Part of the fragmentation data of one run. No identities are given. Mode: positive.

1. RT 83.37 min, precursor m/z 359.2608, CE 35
main peaks (>15%): m/z 251.3101,341.3576
other peaks (<15%): m/z 210.8557,247.1543,291.0690,323.3831

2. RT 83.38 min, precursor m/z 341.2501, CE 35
main peaks (>15%): m/z 325.3124
other peaks (<15%): m/z 122.9095,307.1979

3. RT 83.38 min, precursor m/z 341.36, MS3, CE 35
main peaks (>15%): m/z 247.3532,251.3661,323.2620
other peaks (<15%): m/z 122.7656,148.8354,187.2516,211.2028,215.0643,257.1778,299.3620

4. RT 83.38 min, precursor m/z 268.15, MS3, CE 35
main peaks (>15%): m/z 212.0729
other peaks (<15%): m/z 252.1807

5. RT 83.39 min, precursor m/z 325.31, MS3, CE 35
main peaks (>15%): m/z 247.3023,307.2156
other peaks (<15%): m/z 96.7577,116.8932,121.0173,149.2497,153.0486,157.0664,158.6579,166.8738,184.9509,207.3055,217.1195,281.4909

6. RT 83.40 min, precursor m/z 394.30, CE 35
main peaks (>15%): m/z 121.0410,243.2150,271.3178,285.1582,320.1839,323.2070,340.3680,341.1779,345.1556,363.0424,376.2838
other peaks (<15%): m/z 217.2424,359.3156

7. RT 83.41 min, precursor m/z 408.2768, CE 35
main peaks (>15%): m/z 341.4014,359.1651,390.3528,391.1428
other peaks (<15%): m/z 163.0894,187.0780,242.8605,315.2719,337.1014,355.1037,357.3005,362.3227,364.2245

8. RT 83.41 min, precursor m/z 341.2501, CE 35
main peaks (>15%): m/z 325.1935
other peaks (<15%): m/z 307.2621

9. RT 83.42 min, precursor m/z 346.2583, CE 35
main peaks (>15%): m/z 170.7917,196.8973,238.8701,275.2366,279.0749,293.3344,328.1062,329.1872
other peaks (<15%): m/z 112.8612,133.1211,141.0506,249.2423,268.7827,287.2733

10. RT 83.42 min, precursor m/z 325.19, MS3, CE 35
main peaks (>15%): m/z 307.3360
other peaks (<15%): m/z 130.9893,165.3968,182.8846,243.0743,247.1696,297.3550

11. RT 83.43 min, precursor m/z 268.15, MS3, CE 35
main peaks (>15%): m/z 212.1296
other peaks (<15%): m/z 252.1287

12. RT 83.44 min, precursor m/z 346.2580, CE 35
main peaks (>15%): m/z 110.8775,197.0093,199.0954,251.2138,258.3100,274.9260,297.1149,310.3571,328.1579,329.0693
other peaks (<15%): m/z 139.0153,151.0027,167.1615,169.2189,228.1150,239.2960,279.3232,283.2348

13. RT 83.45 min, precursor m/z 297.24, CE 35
main peaks (>15%): m/z 279.1218
other peaks (<15%): m/z 197.0930,225.1613,239.0477,242.9092,261.0707

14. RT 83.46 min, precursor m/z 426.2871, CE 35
main peaks (>15%): m/z 408.2884
other peaks (<15%): m/z 168.9946,202.0604,281.3254,294.2354,311.2841,312.2208,328.0110,339.3043,355.1324,357.0539,359.0823,367.2038,380.4096,383.2437,390.1844,405.2928,409.3521

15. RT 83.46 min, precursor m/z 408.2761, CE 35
main peaks (>15%): m/z 126.8513,215.2180,241.1526,257.2265,281.2660,286.7020,341.2894,343.1038,356.9351,359.2962,362.1687,367.2357,372.4107,373.1584,377.3661,391.3846
other peaks (<15%): m/z 265.2640,301.1096

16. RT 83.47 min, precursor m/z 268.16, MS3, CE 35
main peaks (>15%): m/z 212.1644
other peaks (<15%): m/z 252.2009

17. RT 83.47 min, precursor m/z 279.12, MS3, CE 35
main peaks (>15%): m/z 95.0603,109.0187,133.0038,145.1336,149.2117,155.1178,173.2103,203.4270,219.3775,221.0459,233.2300,237.1932,243.2468,261.2964
other peaks (<15%): m/z 96.9386,137.1749,183.2386,206.9088

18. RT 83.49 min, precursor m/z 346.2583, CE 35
main peaks (>15%): m/z 197.2140,243.3079,251.1239,275.1161,279.3050,293.1482,297.2002,310.7263,315.0288,328.1372,328.9939
other peaks (<15%): m/z 136.9750,155.0264,162.9430,165.0300,193.1288,221.1947,241.2846

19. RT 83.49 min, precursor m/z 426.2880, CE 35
main peaks (>15%): m/z 339.3313,367.8978,379.0566,385.8721,390.9764,395.4049,407.6919,408.3081,409.2121
other peaks (<15%): m/z 146.9527,189.0580,198.0887,271.2483,308.0540,353.3806,360.2516,366.1956,377.2202

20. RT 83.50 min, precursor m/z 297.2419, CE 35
main peaks (>15%): m/z 279.2222
other peaks (<15%): m/z 158.9982,197.0057,212.9693,225.1831,237.1666,239.1966,243.0637,260.9542,288.0587

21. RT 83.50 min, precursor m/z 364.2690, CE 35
main peaks (>15%): m/z 125.0988,134.9347,148.9563,163.1323,203.1681,232.1658,297.1518,308.2159,322.8488,328.7436,346.1258,347.0645,353.7589
other peaks (<15%): m/z 175.0952,225.0146,295.2367,333.3469,341.2158

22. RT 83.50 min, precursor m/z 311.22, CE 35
main peaks (>15%): m/z 275.2193,293.1554
other peaks (<15%): m/z 253.2566

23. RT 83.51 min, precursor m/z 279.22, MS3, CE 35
main peaks (>15%): m/z 203.1233,220.9709,237.2610,243.3083,251.2368,261.2769
other peaks (<15%): m/z 94.9363,109.0695,122.9267,137.1083,154.9946,163.1771,165.0534,169.1189,183.0859,186.9728,201.1107,235.1665

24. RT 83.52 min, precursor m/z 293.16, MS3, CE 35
main peaks (>15%): m/z 197.1491,209.2118,235.2756,247.3701,275.2534
other peaks (<15%): m/z 110.9553,123.1213,155.2038,161.0598,189.0211,215.1667,217.2685,229.2202,233.2739,236.9576,251.3148,257.3904,265.2215

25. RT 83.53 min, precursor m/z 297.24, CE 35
main peaks (>15%): m/z 279.2455
other peaks (<15%): m/z 237.2676,239.1414,261.0507

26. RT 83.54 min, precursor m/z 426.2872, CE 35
main peaks (>15%): m/z 380.1940,408.2075,409.3300,413.7815
other peaks (<15%): m/z 157.0416,197.2201,201.1011,245.1717,285.8040,304.3560,309.2512,352.3170,366.2806,390.3844,410.3390,411.1883,417.1762,418.9715

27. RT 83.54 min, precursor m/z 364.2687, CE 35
main peaks (>15%): m/z 136.9969,185.0620,216.8933,225.1085,275.2194,297.2946,304.9880,329.1845,340.1001,346.9393
other peaks (<15%): m/z 203.0055,222.0565,229.2860,253.9496,287.3263,299.3578,323.0900,345.9420

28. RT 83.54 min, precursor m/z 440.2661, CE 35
main peaks (>15%): m/z 280.3064,422.0803
other peaks (<15%): m/z 146.9287,160.9693,215.1136,232.1818,279.2492,297.0280,335.1375,337.1962,349.7076,355.3335,387.2710,393.8793,403.4445,404.1581,405.0949,413.3882

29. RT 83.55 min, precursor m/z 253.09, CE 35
main peaks (>15%): m/z 151.0380,217.0587,235.0832
other peaks (<15%): m/z 96.9540,132.9760,177.1406,182.9689,193.1413,207.0610,210.9303,231.9283,236.1778

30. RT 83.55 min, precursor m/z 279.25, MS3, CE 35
main peaks (>15%): m/z 109.0380,120.9373,125.0496,147.0955,159.1789,167.0598,169.0672,183.0134,187.2478,197.1907,215.1130,217.0663,219.2265,221.2168,233.1975,237.2750,243.3961,261.1609

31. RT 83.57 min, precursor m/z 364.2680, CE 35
main peaks (>15%): m/z 141.0895,162.9858,184.8994,199.2516,203.2173,213.2672,226.9891,248.0175,274.2965,275.1163,305.0571,308.0566,315.2008,329.2053,335.0151,343.8712,346.2125,347.0926

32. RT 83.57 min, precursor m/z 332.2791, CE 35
main peaks (>15%): m/z 149.0335,153.0364,187.0534,188.9153,209.1552,226.8865,237.2981,251.1544,273.1414,273.8292,282.7613,293.0279,300.0941,305.3127,310.0145,323.1637

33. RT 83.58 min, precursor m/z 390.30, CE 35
main peaks (>15%): m/z 341.2801
other peaks (<15%): m/z 359.0930

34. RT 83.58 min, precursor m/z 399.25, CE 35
main peaks (>15%): m/z 255.1570,277.3025,283.2741,297.2299,311.2984,381.3292,390.4707
other peaks (<15%): m/z 239.8432,241.0435,269.2920,271.1521,284.9997,299.2111,325.1338,339.2715,341.2812,353.2065,363.3506

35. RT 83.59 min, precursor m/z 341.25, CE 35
main peaks (>15%): m/z 324.3344
other peaks (<15%): m/z 293.1830,311.1913

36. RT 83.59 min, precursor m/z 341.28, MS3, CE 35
main peaks (>15%): m/z 323.2324
other peaks (<15%): m/z 149.0661,247.2547

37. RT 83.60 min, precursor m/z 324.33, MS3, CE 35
main peaks (>15%): m/z 181.2914,183.0695,248.3327,268.3093,282.5518,306.2854
other peaks (<15%): m/z 111.1184,166.8814,168.1101,169.6284,185.0386,189.2095,197.1642,212.2742,245.1748,251.1480,254.1851,296.3060

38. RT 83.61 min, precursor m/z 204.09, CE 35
main peaks (>15%): m/z 114.0125,126.0215,137.8615,143.9278,156.0073,168.0274,186.0434
other peaks (<15%): m/z 96.0102,126.9610,145.1157,150.0433,162.0724,162.8585

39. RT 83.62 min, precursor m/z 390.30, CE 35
main peaks (>15%): m/z 341.3353
other peaks (<15%): m/z 354.9495,359.2998

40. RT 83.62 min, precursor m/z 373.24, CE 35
main peaks (>15%): m/z 281.2502,327.1688,355.2750
other peaks (<15%): m/z 172.9770,233.1302,265.1681,283.1442,309.2403,311.1727,330.3957,333.2096,337.2204,339.3954,352.3689,354.3530,356.0524,358.1936,364.7712

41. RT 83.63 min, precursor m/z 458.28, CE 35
main peaks (>15%): m/z 289.3130,326.9037,334.1492,412.3820,427.3036,440.0309,440.8882,449.1042
other peaks (<15%): m/z 163.1932,183.0507,185.1890,192.8702,299.3043,384.0841,409.4853

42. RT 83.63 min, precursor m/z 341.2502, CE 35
main peaks (>15%): m/z 324.2802
other peaks (<15%): m/z 247.3116,293.1702,306.3374,311.1414,325.1270

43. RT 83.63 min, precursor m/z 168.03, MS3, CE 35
main peaks (>15%): m/z 79.9581,109.0926,109.9832,126.0428,137.9989,149.9803
other peaks (<15%): m/z 99.8185,107.9326,121.9918,127.0903,139.9871

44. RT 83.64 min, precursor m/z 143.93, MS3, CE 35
main peaks (>15%): m/z 125.9554

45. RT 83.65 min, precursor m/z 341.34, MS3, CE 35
main peaks (>15%): m/z 323.2784
other peaks (<15%): m/z 161.1420,312.1353

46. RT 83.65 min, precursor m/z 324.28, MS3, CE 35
main peaks (>15%): m/z 130.8924,168.9597,171.1668,184.2007,228.2890,246.5157,248.3584,278.4223,306.1945
other peaks (<15%): m/z 122.2384,123.8544,135.1039,169.8249,180.1710,193.9967,199.0436,222.1367,288.3238

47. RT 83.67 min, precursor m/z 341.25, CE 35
main peaks (>15%): m/z 323.2447
other peaks (<15%): m/z 247.2953

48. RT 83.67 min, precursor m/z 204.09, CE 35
main peaks (>15%): m/z 113.9594,125.9641,138.0347,143.9576,155.9562,167.9453,186.0952
other peaks (<15%): m/z 95.9232,149.9142

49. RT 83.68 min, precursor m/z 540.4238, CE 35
main peaks (>15%): m/z 340.3813
other peaks (<15%): m/z 283.2917,523.2596

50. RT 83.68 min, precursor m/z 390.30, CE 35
main peaks (>15%): m/z 341.3467
other peaks (<15%): m/z 197.0774,223.1759,329.0132,355.0946,355.8893,375.3088

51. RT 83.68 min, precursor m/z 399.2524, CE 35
main peaks (>15%): m/z 254.9984,269.0051,283.0853,297.2215,311.1933,381.3576
other peaks (<15%): m/z 156.9695,236.9873,237.7757,243.1894,246.2383,313.1314,336.9830,339.8934,353.1343,363.3230,382.4248

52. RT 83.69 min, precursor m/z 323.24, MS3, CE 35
main peaks (>15%): m/z 183.1711,245.2901,247.2692,253.2347,281.4382,287.3457,295.3571,305.3358
other peaks (<15%): m/z 107.5360,134.9027,156.8275,168.9802,197.0559,199.1859,205.2110,227.2862,239.3189,277.2654

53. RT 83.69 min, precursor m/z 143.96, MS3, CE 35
main peaks (>15%): m/z 126.0454

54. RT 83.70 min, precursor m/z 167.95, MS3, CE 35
main peaks (>15%): m/z 109.8794,126.0418,138.2520,150.0677
other peaks (<15%): m/z 98.0675,108.9716,126.7431,137.6171

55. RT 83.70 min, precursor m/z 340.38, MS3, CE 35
main peaks (>15%): m/z 283.3881
other peaks (<15%): m/z 101.9595

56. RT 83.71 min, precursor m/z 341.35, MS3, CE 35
main peaks (>15%): m/z 323.3020
other peaks (<15%): m/z 203.1059,231.0255,247.2750

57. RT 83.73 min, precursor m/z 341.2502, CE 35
main peaks (>15%): m/z 323.3534
other peaks (<15%): m/z 216.8631,219.2451,247.0572,299.2120

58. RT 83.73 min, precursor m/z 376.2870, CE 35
main peaks (>15%): m/z 248.9830,327.1380,341.2784,357.8995,358.9135
other peaks (<15%): m/z 226.8452,245.8835,251.1677,263.3177,282.1785,301.0659,309.2151,323.0478,329.0684,336.2875,338.7073,345.3127,359.6581

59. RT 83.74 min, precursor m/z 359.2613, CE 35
main peaks (>15%): m/z 341.2988
other peaks (<15%): m/z 253.2322,265.1948,315.1883

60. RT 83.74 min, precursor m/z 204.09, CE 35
main peaks (>15%): m/z 113.9874,125.9128,138.0515,143.9294,155.9652,167.9401,185.9853
other peaks (<15%): m/z 96.0000,145.0364,150.0611,162.0949,174.0600

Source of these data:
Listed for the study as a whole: food metagenome, blank sample
MS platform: LTQ-FT (Thermo Fisher Scientific)
Sample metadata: organism: food metagenome; food: Lactic acid bacteria beverages
Study: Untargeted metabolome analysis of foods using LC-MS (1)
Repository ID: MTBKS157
